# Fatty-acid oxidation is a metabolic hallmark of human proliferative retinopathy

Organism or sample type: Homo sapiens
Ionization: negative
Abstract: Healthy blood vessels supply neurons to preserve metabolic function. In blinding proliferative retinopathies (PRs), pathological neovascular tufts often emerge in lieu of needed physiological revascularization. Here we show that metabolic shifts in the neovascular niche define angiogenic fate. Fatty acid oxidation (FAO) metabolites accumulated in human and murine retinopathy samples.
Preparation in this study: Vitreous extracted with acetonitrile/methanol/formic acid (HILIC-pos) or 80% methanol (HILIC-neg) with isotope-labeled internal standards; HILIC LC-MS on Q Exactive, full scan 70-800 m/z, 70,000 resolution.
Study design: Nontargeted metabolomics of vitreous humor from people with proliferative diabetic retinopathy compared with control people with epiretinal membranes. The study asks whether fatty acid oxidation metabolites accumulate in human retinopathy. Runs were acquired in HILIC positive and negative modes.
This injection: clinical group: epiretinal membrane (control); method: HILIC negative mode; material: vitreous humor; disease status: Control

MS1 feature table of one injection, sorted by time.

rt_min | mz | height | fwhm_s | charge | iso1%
2.76 | 309.174 | 3.9e5 | 3 | - | -
2.76 | 174.059 | 3.0e5 | 24 | - | -
2.76 | 526.087 | 2.3e5 | 4 | - | -
2.76 | 435.276 | 2.1e5 | 7 | - | -
2.76 | 581.371 | 1.6e5 | 2 | - | -
2.76 | 178.043 | 1.6e5 | 1 | - | -
2.76 | 209.066 | 6.4e5 | 60 | - | -
2.76 | 492.286 | 2.9e5 | 9 | 1 | 21
2.76 | 482.302 | 2.4e5 | 6 | - | -
2.76 | 506.302 | 2.0e5 | 2 | - | -
2.76 | 175.037 | 2.0e5 | 2 | - | -
2.76 | 143.035 | 1.8e5 | 4 | - | -
2.76 | 141.011 | 1.8e6 | 4 | - | -
2.76 | 208.069 | 7.7e5 | 45 | - | -
2.76 | 267.091 | 3.2e5 | 18 | - | -
2.76 | 537.344 | 2.9e5 | 13 | - | -
2.77 | 299.117 | 9.8e5 | 15 | - | -
2.77 | 293.180 | 5.0e5 | 3 | - | -
2.77 | 253.075 | 4.5e5 | 26 | - | -
2.77 | 194.053 | 4.5e5 | 39 | - | -
2.77 | 246.981 | 2.2e5 | 8 | - | -
2.77 | 508.317 | 3.7e5 | 6 | - | -
2.77 | 467.302 | 2.5e5 | 10 | - | -
2.77 | 399.024 | 1.7e5 | 3 | - | -
2.77 | 157.033 | 1.6e5 | 7 | - | -
2.77 | 599.381 | 1.6e5 | 2 | - | -
2.78 | 83.011 | 1.9e5 | 3 | - | -
2.79 | 209.074 | 2.0e5 | 7 | - | -
2.79 | 136.991 | 1.6e5 | 1 | - | -
2.79 | 175.035 | 2.7e5 | 5 | - | -
2.81 | 303.005 | 2.2e5 | 9 | - | -
2.82 | 265.148 | 1.3e6 | 3 | 1 | 13
2.82 | 223.009 | 1.9e5 | 2 | - | -
2.83 | 348.066 | 2.3e5 | 5 | - | -
2.83 | 278.062 | 1.8e5 | 5 | - | -
2.84 | 212.085 | 4.8e5 | 5 | - | -
2.84 | 248.997 | 1.8e5 | 4 | - | -
2.84 | 196.059 | 1.0e6 | 8 | - | -
2.84 | 331.000 | 3.2e5 | 10 | - | -
2.84 | 266.062 | 2.2e5 | 3 | - | -
2.84 | 430.069 | 2.0e5 | 2 | - | -
2.84 | 82.003 | 1.6e5 | 4 | - | -
2.85 | 169.018 | 3.3e5 | 16 | - | -
2.85 | 199.171 | 1.8e5 | 2 | - | -
2.86 | 195.025 | 4.5e5 | 21 | - | -
2.86 | 317.021 | 2.5e5 | 10 | - | -
2.86 | 434.299 | 2.0e5 | 3 | - | -
2.86 | 360.065 | 1.6e5 | 3 | - | -
2.87 | 214.079 | 2.5e5 | 2 | - | -
2.87 | 305.005 | 1.9e5 | 3 | - | -
2.87 | 339.200 | 7.2e5 | 4 | 1 | 25
2.87 | 250.145 | 8.4e5 | 3 | - | -
2.87 | 209.055 | 4.5e5 | 8 | - | -
2.87 | 413.003 | 2.7e5 | 7 | - | -
2.88 | 212.086 | 5.6e5 | 6 | - | -
2.88 | 326.188 | 2.5e5 | 4 | - | -
2.88 | 141.026 | 1.1e6 | 3 | - | -
2.89 | 432.265 | 1.8e5 | 4 | - | -
2.90 | 325.185 | 1.3e6 | 5 | - | -
2.90 | 297.147 | 6.4e5 | 4 | - | -
2.90 | 197.068 | 3.0e5 | 3 | - | -
2.90 | 379.151 | 1.7e5 | 2 | - | -
2.91 | 481.318 | 2.3e5 | 1 | - | -
2.91 | 486.316 | 1.7e5 | 2 | - | -
2.91 | 504.996 | 1.6e5 | 4 | - | -
2.92 | 393.172 | 1.7e5 | 3 | - | -
2.92 | 220.065 | 1.6e5 | 2 | - | -
2.92 | 311.169 | 1.5e6 | 4 | 1 | 17
2.92 | 635.360 | 2.4e5 | 1 | - | -
2.93 | 277.028 | 1.3e6 | 66 | - | -
2.93 | 305.005 | 2.8e5 | 3 | - | -
2.93 | 492.286 | 2.4e5 | 2 | - | -
2.93 | 171.028 | 2.1e5 | 2 | - | -
2.93 | 495.006 | 1.7e5 | 3 | - | -
2.93 | 467.302 | 3.1e5 | 2 | - | -
2.94 | 82.003 | 2.4e5 | 2 | - | -
2.94 | 303.005 | 2.2e5 | 2 | - | -
2.94 | 129.006 | 1.7e5 | 3 | - | -
2.95 | 297.154 | 6.8e5 | 4 | 1 | 14
2.95 | 175.051 | 2.3e5 | 6 | - | -
2.95 | 201.026 | 1.7e5 | 3 | - | -
2.96 | 605.042 | 3.1e5 | 2 | - | -
2.96 | 558.060 | 2.0e5 | 2 | - | -
2.96 | 475.307 | 1.8e5 | 2 | - | -
2.97 | 216.031 | 2.0e5 | 3 | - | -
2.97 | 408.284 | 3.8e5 | 5 | - | -
2.97 | 476.056 | 3.0e5 | 3 | - | -
2.97 | 214.079 | 2.7e5 | 2 | - | -
2.97 | 140.910 | 1.6e5 | 4 | - | -
2.98 | 312.050 | 4.7e5 | 5 | - | -
2.98 | 617.350 | 2.1e5 | 5 | - | -
2.98 | 212.067 | 3.3e5 | 4 | - | -
2.98 | 150.040 | 2.0e5 | 1 | - | -
2.99 | 394.054 | 3.9e5 | 5 | - | -
2.99 | 232.043 | 2.4e5 | 1 | - | -
3.00 | 305.005 | 3.5e5 | 5 | - | -
3.00 | 567.029 | 3.5e5 | 4 | - | -
3.00 | 231.050 | 3.0e5 | 1 | - | -
3.00 | 149.047 | 2.3e5 | 2 | - | -
3.00 | 210.008 | 2.1e5 | 2 | - | -
3.00 | 739.003 | 2.3e5 | 2 | - | -
3.00 | 538.019 | 1.9e5 | 2 | - | -
3.00 | 220.065 | 1.6e5 | 4 | - | -
3.01 | 463.307 | 3.1e5 | 3 | - | -
3.01 | 510.025 | 2.8e5 | 4 | - | -
3.01 | 387.052 | 2.0e5 | 7 | - | -
3.01 | 475.307 | 1.8e5 | 7 | - | -
3.02 | 175.051 | 2.0e5 | 5 | - | -
3.03 | 266.067 | 2.4e5 | 2 | - | -
3.03 | 160.911 | 1.8e5 | 3 | - | -
3.03 | 201.023 | 3.9e5 | 4 | - | -
3.03 | 435.276 | 2.8e5 | 2 | - | -
3.03 | 239.129 | 2.5e5 | 3 | - | -
3.03 | 171.139 | 1.9e5 | 7 | - | -
3.03 | 154.947 | 1.6e5 | 2 | - | -
3.04 | 112.986 | 3.9e5 | 4 | - | -
3.04 | 122.022 | 3.5e5 | 1 | - | -
3.04 | 230.997 | 3.3e5 | 4 | - | -
3.04 | 232.059 | 2.0e5 | 1 | - | -
3.04 | 182.082 | 5.7e5 | 10 | - | -
3.04 | 205.160 | 2.4e5 | 2 | - | -
3.04 | 328.078 | 8.8e5 | 6 | - | -
3.05 | 173.093 | 3.0e5 | 6 | - | -
3.05 | 116.972 | 2.7e5 | 5 | - | -
3.06 | 143.991 | 3.6e5 | 18 | - | -
3.06 | 212.085 | 4.1e5 | 6 | - | -
3.06 | 305.041 | 3.0e5 | 6 | - | -
3.07 | 307.028 | 1.1e6 | 38 | 1 | 8
3.07 | 410.082 | 8.4e5 | 6 | 1 | 11
3.07 | 492.084 | 5.2e5 | 6 | - | -
3.07 | 574.088 | 3.5e5 | 5 | - | -
3.07 | 387.052 | 2.3e5 | 4 | - | -
3.07 | 212.055 | 2.2e5 | 4 | - | -
3.07 | 385.008 | 2.5e5 | 2 | - | -
3.08 | 119.035 | 2.5e5 | 3 | - | -
3.08 | 147.045 | 5.1e5 | 5 | - | -
3.08 | 177.047 | 3.0e5 | 2 | - | -
3.08 | 581.370 | 2.0e5 | 3 | - | -
3.08 | 498.056 | 8.2e5 | 6 | - | -
3.08 | 130.051 | 2.4e5 | 6 | - | -
3.08 | 300.112 | 1.8e5 | 3 | - | -
3.09 | 252.047 | 8.3e5 | 6 | - | -
3.09 | 408.284 | 3.4e5 | 2 | - | -
3.09 | 329.082 | 2.1e5 | 3 | - | -
3.09 | 135.031 | 2.4e5 | 5 | - | -
3.10 | 141.028 | 5.6e5 | 4 | - | -
3.10 | 339.050 | 2.2e5 | 2 | - | -
3.10 | 171.047 | 5.2e5 | 5 | - | -
3.10 | 580.060 | 4.4e5 | 6 | - | -
3.10 | 662.064 | 3.7e5 | 2 | - | -
3.11 | 416.053 | 9.5e5 | 6 | 1 | 12
3.11 | 365.268 | 4.1e5 | 6 | - | -
3.11 | 334.050 | 1.1e6 | 7 | - | -
3.11 | 199.007 | 5.7e5 | 4 | - | -
3.11 | 281.249 | 4.9e5 | 7 | - | -
3.11 | 174.059 | 2.7e5 | 4 | - | -
3.11 | 285.047 | 2.1e5 | 3 | - | -
3.12 | 279.233 | 2.2e5 | 1 | - | -
3.12 | 257.046 | 1.2e6 | 47 | - | -
3.12 | 192.070 | 5.6e5 | 73 | - | -
3.12 | 225.080 | 4.4e5 | 5 | - | -
3.12 | 486.315 | 2.4e5 | 6 | - | -
3.12 | 210.008 | 2.2e5 | 2 | - | -
3.12 | 442.271 | 2.2e5 | 2 | - | -
3.13 | 441.035 | 8.1e5 | 38 | - | -
3.13 | 212.085 | 4.4e5 | 5 | - | -
3.13 | 592.029 | 2.6e5 | 2 | - | -
3.14 | 203.002 | 4.3e5 | 5 | - | -
3.14 | 224.057 | 2.6e5 | 3 | - | -
3.14 | 214.079 | 2.4e5 | 2 | - | -
3.14 | 249.976 | 2.0e5 | 3 | - | -
3.14 | 497.313 | 1.7e5 | 8 | - | -
3.14 | 299.006 | 1.6e5 | 8 | - | -
3.15 | 292.011 | 2.9e5 | 2 | - | -
3.15 | 171.028 | 2.6e5 | 3 | - | -
3.15 | 223.011 | 2.0e5 | 2 | - | -
3.15 | 493.318 | 1.9e5 | 6 | - | -
3.15 | 574.995 | 5.5e5 | 30 | - | -
3.15 | 523.037 | 5.3e5 | 28 | - | -
3.15 | 253.021 | 2.1e5 | 3 | - | -
3.16 | 537.016 | 1.2e6 | 34 | - | -
3.16 | 591.026 | 1.1e6 | 33 | - | -
3.16 | 337.236 | 7.4e5 | 8 | - | -
3.16 | 731.036 | 5.2e5 | 3 | - | -
3.16 | 605.041 | 3.2e5 | 4 | - | -
3.16 | 419.240 | 2.7e5 | 4 | - | -
3.16 | 70.340 | 2.3e5 | 3 | - | -
3.16 | 334.144 | 2.1e5 | 5 | - | -
3.16 | 599.381 | 1.9e5 | 6 | - | -
3.16 | 492.286 | 3.0e5 | 3 | - | -
3.16 | 434.299 | 2.3e5 | 2 | - | -
3.16 | 116.973 | 2.2e5 | 1 | - | -
3.16 | 554.372 | 2.0e5 | 4 | - | -
3.17 | 82.003 | 2.4e5 | 2 | - | -
3.17 | 209.004 | 1.9e6 | 63 | - | -
3.17 | 455.014 | 1.7e6 | 38 | - | -
3.17 | 504.996 | 2.0e5 | 3 | - | -
3.17 | 139.979 | 1.8e5 | 3 | - | -
3.18 | 499.328 | 3.8e5 | 6 | - | -
3.18 | 212.067 | 3.2e5 | 4 | - | -
3.18 | 194.057 | 5.7e5 | 7 | - | -
3.18 | 567.028 | 3.7e5 | 14 | - | -
3.18 | 76.970 | 2.3e5 | 1 | - | -
3.18 | 619.023 | 8.1e5 | 30 | - | -
3.18 | 656.999 | 4.4e5 | 24 | - | -
3.18 | 673.377 | 2.2e5 | 4 | - | -
3.19 | 471.034 | 7.5e5 | 33 | - | -
3.19 | 691.388 | 2.9e5 | 4 | - | -
3.19 | 399.024 | 2.0e5 | 1 | - | -
3.20 | 140.963 | 5.6e5 | 32 | - | -
3.20 | 538.020 | 2.3e5 | 9 | - | -
3.21 | 489.284 | 2.2e5 | 2 | - | -
3.21 | 271.061 | 1.9e5 | 7 | - | -
3.21 | 414.255 | 2.9e5 | 3 | - | -
3.22 | 83.011 | 2.0e5 | 4 | - | -
3.22 | 225.024 | 6.3e5 | 44 | - | -
3.22 | 227.202 | 2.8e5 | 3 | - | -
3.22 | 717.048 | 2.5e5 | 5 | - | -
3.23 | 141.033 | 3.3e5 | 9 | - | -
3.23 | 136.992 | 2.9e5 | 3 | - | -
3.24 | 212.086 | 3.8e5 | 8 | - | -
3.24 | 141.000 | 3.6e5 | 2 | - | -
3.24 | 141.036 | 3.4e5 | 1 | - | -
3.24 | 359.032 | 9.4e5 | 43 | - | -
3.24 | 649.032 | 3.4e5 | 1 | - | -
3.24 | 101.024 | 2.8e5 | 7 | - | -
3.24 | 432.265 | 2.1e5 | 7 | - | -
3.24 | 510.297 | 1.7e5 | 3 | - | -
3.25 | 509.022 | 1.8e6 | 39 | - | -
3.25 | 173.987 | 6.9e5 | 6 | - | -
3.25 | 346.019 | 5.3e5 | 25 | - | -
3.25 | 701.027 | 4.2e5 | 17 | - | -
3.25 | 223.031 | 3.1e5 | 15 | - | -
3.25 | 110.976 | 3.6e5 | 2 | - | -
3.25 | 413.004 | 3.3e5 | 2 | - | -
3.25 | 205.054 | 2.1e5 | 3 | - | -
3.25 | 581.371 | 2.9e5 | 2 | - | -
3.25 | 171.139 | 2.4e5 | 3 | - | -
3.26 | 140.993 | 3.1e5 | 2 | - | -
3.26 | 264.016 | 2.1e5 | 3 | - | -
3.26 | 673.030 | 5.2e5 | 25 | - | -
3.27 | 128.035 | 5.4e5 | 4 | - | -
3.27 | 249.977 | 3.4e5 | 3 | - | -
3.27 | 456.017 | 2.3e5 | 5 | - | -
3.27 | 307.068 | 2.1e5 | 3 | - | -
3.27 | 285.086 | 7.9e5 | 6 | - | -
3.27 | 635.043 | 3.8e5 | 17 | - | -
3.27 | 305.041 | 3.3e5 | 2 | - | -
3.27 | 374.014 | 3.3e5 | 6 | - | -
3.27 | 457.070 | 2.6e5 | 4 | - | -
3.28 | 449.292 | 5.4e5 | 26 | - | -
3.28 | 286.105 | 2.8e5 | 2 | - | -
3.28 | 554.372 | 2.3e5 | 4 | - | -
3.28 | 141.029 | 5.4e5 | 6 | - | -
3.28 | 410.988 | 4.8e5 | 6 | - | -
3.28 | 331.000 | 3.3e5 | 10 | - | -
3.29 | 492.990 | 4.7e5 | 19 | - | -
3.29 | 144.024 | 3.0e5 | 6 | - | -
3.29 | 406.250 | 2.3e5 | 4 | - | -
3.29 | 156.013 | 1.2e6 | 90 | - | -
3.29 | 141.071 | 5.5e5 | 48 | - | -
3.29 | 223.009 | 3.8e5 | 12 | - | -
3.29 | 293.062 | 3.3e5 | 3 | - | -
3.29 | 413.003 | 2.9e5 | 2 | - | -
3.29 | 450.295 | 2.0e5 | 2 | - | -
3.30 | 212.064 | 4.7e5 | 11 | - | -
3.30 | 199.171 | 3.4e5 | 4 | - | -
3.30 | 717.048 | 1.8e5 | 3 | - | -
3.31 | 551.359 | 2.1e5 | 1 | - | -
3.31 | 285.047 | 2.0e5 | 2 | - | -
3.31 | 535.327 | 1.9e5 | 2 | - | -
3.31 | 339.050 | 2.1e5 | 2 | - | -
3.32 | 428.023 | 3.9e5 | 21 | - | -
3.32 | 592.029 | 3.1e5 | 2 | - | -
3.32 | 739.003 | 3.0e5 | 3 | - | -
3.32 | 76.970 | 2.0e5 | 6 | - | -
3.32 | 257.070 | 1.8e5 | 4 | - | -
3.32 | 510.025 | 3.0e5 | 2 | - | -
3.32 | 375.066 | 2.6e5 | 2 | - | -
3.32 | 235.112 | 3.0e5 | 6 | - | -
3.32 | 214.082 | 2.7e5 | 2 | - | -
3.32 | 195.051 | 2.7e5 | 4 | - | -
3.32 | 539.072 | 2.2e5 | 2 | - | -
3.33 | 526.346 | 2.5e5 | 2 | - | -
3.33 | 620.026 | 1.8e5 | 4 | - | -
3.33 | 165.042 | 1.7e6 | 6 | - | -
3.33 | 142.023 | 6.9e5 | 55 | - | -
3.33 | 141.070 | 5.1e5 | 8 | - | -
3.33 | 305.009 | 3.7e5 | 2 | - | -
3.33 | 495.006 | 2.0e5 | 8 | - | -
3.33 | 154.947 | 2.0e5 | 6 | - | -
3.34 | 175.035 | 2.0e5 | 2 | - | -
3.34 | 361.050 | 2.5e5 | 2 | - | -
3.34 | 486.316 | 2.1e5 | 1 | - | -
3.35 | 197.043 | 1.5e6 | 7 | - | -
3.35 | 499.328 | 3.3e5 | 3 | - | -
3.35 | 246.981 | 1.9e5 | 5 | - | -
3.36 | 278.154 | 2.6e5 | 2 | - | -
3.36 | 210.008 | 1.7e5 | 3 | - | -
3.36 | 504.996 | 1.9e5 | 2 | - | -
3.36 | 140.963 | 5.0e5 | 25 | - | -
3.37 | 178.088 | 2.4e5 | 3 | - | -
3.38 | 188.002 | 4.9e5 | 4 | - | -
3.38 | 145.016 | 3.0e5 | 4 | - | -
3.38 | 147.066 | 2.4e5 | 2 | - | -
3.38 | 146.009 | 2.2e5 | 3 | - | -
3.38 | 485.024 | 1.9e5 | 5 | - | -
3.38 | 136.991 | 1.9e5 | 2 | - | -
3.38 | 317.021 | 1.7e5 | 11 | - | -
3.38 | 158.912 | 1.9e5 | 2 | - | -
3.39 | 334.144 | 1.8e5 | 6 | - | -
3.39 | 176.984 | 3.1e5 | 4 | - | -
3.39 | 305.009 | 3.1e5 | 2 | - | -
3.39 | 303.006 | 2.0e5 | 2 | - | -
3.40 | 475.307 | 1.9e5 | 3 | - | -
3.40 | 385.009 | 1.9e5 | 3 | - | -
3.40 | 70.340 | 1.7e5 | 3 | - | -
3.41 | 416.270 | 1.8e5 | 3 | - | -
3.41 | 166.018 | 1.4e6 | 5 | - | -
3.41 | 256.092 | 4.9e5 | 5 | - | -
3.41 | 212.086 | 3.9e5 | 7 | - | -
3.42 | 205.160 | 2.0e5 | 1 | - | -
3.42 | 599.381 | 1.9e5 | 14 | - | -
3.43 | 216.031 | 4.5e5 | 5 | - | -
3.43 | 257.070 | 2.0e5 | 2 | - | -
3.43 | 214.082 | 2.9e5 | 3 | - | -
3.43 | 481.318 | 2.8e5 | 3 | - | -
3.43 | 113.024 | 2.2e5 | 4 | - | -
3.43 | 174.089 | 5.1e5 | 4 | - | -
3.43 | 283.264 | 2.9e5 | 2 | - | -
3.44 | 131.083 | 4.7e5 | 6 | - | -
3.44 | 338.095 | 2.3e5 | 2 | - | -
3.44 | 673.378 | 2.0e5 | 2 | - | -
3.44 | 116.972 | 1.7e5 | 1 | - | -
3.45 | 212.085 | 4.1e5 | 7 | - | -
3.45 | 134.028 | 3.0e5 | 6 | - | -
3.45 | 119.017 | 8.0e5 | 33 | - | -
3.45 | 727.364 | 1.8e5 | 4 | - | -
3.46 | 435.276 | 2.3e5 | 1 | - | -
3.46 | 459.312 | 1.8e5 | 3 | - | -
3.47 | 117.056 | 9.7e5 | 2 | - | -
3.47 | 295.053 | 3.9e5 | 2 | - | -
3.47 | 377.056 | 3.1e5 | 7 | - | -
3.47 | 554.372 | 2.8e5 | 3 | - | -
3.47 | 649.033 | 2.7e5 | 2 | - | -
3.47 | 508.317 | 2.6e5 | 5 | - | -
3.47 | 719.087 | 6.4e5 | 7 | - | -
3.47 | 147.066 | 5.4e5 | 6 | - | -
3.47 | 577.060 | 4.3e5 | 6 | - | -
3.47 | 146.059 | 4.1e5 | 3 | - | -
3.47 | 212.087 | 3.5e5 | 2 | - | -
3.47 | 492.286 | 3.4e5 | 4 | - | -
3.47 | 332.054 | 2.2e5 | 5 | - | -
3.48 | 559.124 | 4.2e5 | 4 | - | -
3.48 | 434.299 | 3.2e5 | 6 | - | -
3.48 | 541.061 | 2.8e5 | 2 | - | -
3.48 | 659.064 | 2.2e5 | 3 | - | -
3.48 | 235.112 | 3.0e5 | 3 | - | -
3.48 | 213.074 | 3.0e5 | 3 | - | -
3.48 | 617.350 | 2.9e5 | 4 | - | -
3.48 | 495.304 | 2.1e5 | 2 | - | -
3.48 | 171.139 | 2.1e5 | 2 | - | -
3.48 | 497.313 | 1.8e5 | 6 | - | -
3.49 | 117.056 | 1.8e6 | 1 | - | -
3.49 | 167.044 | 1.1e6 | 7 | - | -
3.49 | 485.313 | 1.1e6 | 46 | - | -
3.49 | 525.344 | 9.1e5 | 31 | - | -
3.49 | 477.120 | 7.5e5 | 4 | - | -
3.49 | 495.056 | 7.2e5 | 7 | 1 | 15
3.49 | 459.059 | 2.9e5 | 4 | - | -
3.49 | 476.339 | 2.0e5 | 2 | - | -
3.49 | 128.035 | 1.6e6 | 6 | - | -
3.49 | 249.047 | 1.6e6 | 6 | - | -
3.49 | 413.054 | 1.5e6 | 6 | 1 | 17
3.49 | 225.080 | 5.3e5 | 9 | - | -
3.49 | 528.066 | 3.1e5 | 2 | - | -
3.49 | 141.036 | 2.9e5 | 2 | - | -
3.49 | 228.062 | 2.9e5 | 4 | - | -
3.49 | 451.307 | 2.1e5 | 8 | - | -
3.49 | 643.365 | 2.1e5 | 2 | - | -
3.50 | 637.083 | 1.2e6 | 7 | 1 | 29
3.50 | 395.116 | 8.0e5 | 4 | 1 | 28
3.50 | 641.128 | 3.5e5 | 4 | - | -
3.50 | 101.072 | 3.6e5 | 3 | - | -
3.50 | 506.301 | 2.1e5 | 1 | - | -
3.50 | 160.911 | 2.0e5 | 4 | - | -
3.50 | 723.131 | 2.0e5 | 4 | - | -
3.50 | 310.072 | 7.6e5 | 7 | - | -
3.50 | 201.058 | 3.6e5 | 4 | - | -
3.50 | 84.045 | 1.6e5 | 2 | - | -
3.51 | 331.050 | 1.6e6 | 7 | - | -
3.51 | 109.041 | 6.0e5 | 6 | - | -
3.51 | 551.359 | 2.5e5 | 3 | - | -
3.51 | 432.265 | 1.9e5 | 4 | - | -
3.51 | 213.049 | 1.3e6 | 6 | 1 | 6
3.51 | 282.057 | 7.0e5 | 7 | - | -
3.51 | 486.315 | 2.5e5 | 2 | - | -
3.51 | 659.064 | 2.4e5 | 2 | - | -
3.51 | 618.352 | 1.8e5 | 2 | - | -
3.52 | 286.102 | 9.1e5 | 5 | 1 | 12
